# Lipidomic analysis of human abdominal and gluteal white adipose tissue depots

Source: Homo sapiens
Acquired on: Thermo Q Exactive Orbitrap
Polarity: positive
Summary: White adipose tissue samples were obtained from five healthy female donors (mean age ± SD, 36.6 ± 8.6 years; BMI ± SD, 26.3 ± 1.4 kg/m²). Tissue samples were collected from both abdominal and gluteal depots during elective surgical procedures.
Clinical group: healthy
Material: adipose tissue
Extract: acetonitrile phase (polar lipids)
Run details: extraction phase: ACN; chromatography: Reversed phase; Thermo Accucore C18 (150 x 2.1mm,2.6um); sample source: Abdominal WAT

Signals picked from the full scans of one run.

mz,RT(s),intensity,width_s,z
906.7764,1537,5.4e4,24,-
891.7863,1537,5.4e4,27,-
852.7317,1537,5.1e4,96,-
557.8649,1540,6.0e4,274,-
409.3732,1540,5.4e4,45,-
307.1906,1540,5.2e4,98,-
341.2332,1540,4.9e4,80,-
436.8593,1543,7.0e4,66,-
532.3862,1543,5.1e4,29,2
675.4166,1543,5.0e4,58,-
456.3181,1543,4.1e4,29,-
450.8969,1545,5.8e4,138,-
413.2388,1545,4.4e4,77,-
542.9293,1548,6.0e4,234,-
820.7799,1548,5.7e4,98,-
762.8217,1551,8.6e4,581,-
894.8119,1551,5.4e4,151,-
703.8685,1551,5.0e4,21,-
626.5375,1553,6.2e4,69,-
298.2463,1553,4.8e4,66,-
567.8938,1559,9.0e4,630,-
330.2646,1559,6.5e4,391,-
787.8433,1561,1.0e5,678,-
803.5449,1561,6.3e4,37,-
913.7878,1561,4.2e4,24,-
391.3422,1567,5.8e4,37,-
408.9182,1572,5.7e4,56,-
746.5646,1572,5.5e4,24,-
325.2930,1572,4.7e4,19,-
685.4940,1572,4.6e4,35,-
627.2378,1575,6.4e4,218,-
624.9320,1575,5.5e4,74,-
479.1078,1575,4.1e4,19,-
357.2044,1577,4.8e4,29,-
481.2853,1580,5.4e4,80,-
516.3919,1580,5.1e4,37,-
888.7669,1580,4.9e4,21,-
532.8832,1580,4.5e4,29,-
281.2118,1580,4.5e4,24,-
886.7686,1582,6.0e4,138,-
